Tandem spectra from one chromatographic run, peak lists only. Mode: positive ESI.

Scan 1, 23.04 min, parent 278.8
[148.7, 519],
[149.5, 58],
[166.7, 391],
[179.9, 50],
[204.6, 1000],
[232.5, 55],
[264.6, 43],
[278.5, 196]

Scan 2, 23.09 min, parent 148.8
[101.7, 52],
[115.6, 61],
[116.6, 1000],
[129.8, 59],
[134.4, 325],
[149.1, 100]

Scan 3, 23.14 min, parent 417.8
[280.4, 232],
[285.7, 341],
[291.1, 655],
[297.5, 256],
[307.1, 222],
[310.0, 375],
[315.3, 268],
[350.4, 870],
[351.4, 217],
[361.9, 463],
[380.3, 232],
[396.4, 1000],
[403.6, 74],
[416.2, 578],
[417.9, 130]

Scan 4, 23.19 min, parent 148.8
[115.9, 105],
[116.5, 1000],
[129.8, 61],
[134.4, 352],
[148.6, 208]

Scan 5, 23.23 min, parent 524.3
[311.8, 113],
[339.2, 261],
[368.3, 172],
[382.4, 296],
[383.2, 179],
[391.8, 513],
[393.8, 135],
[394.4, 292],
[406.4, 561],
[408.4, 123],
[436.5, 385],
[444.8, 269],
[453.7, 172],
[456.4, 222],
[466.9, 112],
[489.6, 538],
[492.8, 370],
[495.5, 347],
[502.6, 141],
[511.2, 240],
[514.7, 261],
[524.2, 1000]

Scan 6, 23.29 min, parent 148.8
[72.7, 45],
[115.8, 42],
[116.6, 1000],
[129.7, 99],
[134.4, 494],
[148.8, 561]

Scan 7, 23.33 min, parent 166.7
[74.8, 46],
[110.8, 44],
[119.8, 550],
[130.9, 143],
[133.4, 91],
[134.5, 1000],
[147.6, 121],
[148.8, 116],
[151.3, 161],
[152.4, 399],
[166.5, 263]

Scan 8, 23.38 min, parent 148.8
[115.7, 52],
[116.5, 1000],
[118.8, 72],
[129.7, 42],
[130.6, 66],
[134.5, 196],
[148.7, 393]

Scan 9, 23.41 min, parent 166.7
[119.9, 1000],
[120.9, 134],
[122.7, 111],
[130.9, 103],
[134.5, 497],
[138.6, 70],
[147.7, 363],
[148.8, 351],
[151.1, 109],
[152.4, 787],
[166.9, 332]

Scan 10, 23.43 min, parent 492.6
[193.4, 509],
[237.9, 400],
[268.5, 475],
[286.1, 1000],
[334.2, 706],
[343.7, 293],
[349.2, 267],
[352.4, 327],
[361.7, 716],
[365.1, 344],
[378.6, 437],
[397.2, 393],
[398.2, 364],
[407.8, 275],
[410.2, 468],
[411.6, 443],
[412.4, 818],
[443.1, 314],
[450.5, 415],
[460.7, 362],
[469.3, 306],
[471.5, 466]

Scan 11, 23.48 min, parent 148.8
[116.0, 85],
[116.6, 1000],
[129.8, 40],
[133.7, 86],
[134.4, 428],
[148.6, 445]

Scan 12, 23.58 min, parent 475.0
[268.5, 49],
[316.7, 52],
[333.7, 82],
[334.6, 505],
[347.0, 45],
[348.7, 125],
[349.5, 42],
[350.7, 103],
[352.2, 1000],
[362.7, 299],
[363.8, 99],
[365.8, 415],
[366.5, 282],
[369.5, 54],
[378.9, 121],
[380.2, 1000],
[384.1, 42],
[393.3, 73],
[394.3, 539],
[475.0, 358]

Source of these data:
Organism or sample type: Pseudomonas aeruginosa
Instrument: LCQ Advantage
Sample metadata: strain: PA14; treatment: taurolithocholic acid (TLCA)
Study: Biofilm inhibitor taurolithocholic acid alters colony morphology, specialized metabolism, and virulence of Pseudomonas aeruginosa
Repository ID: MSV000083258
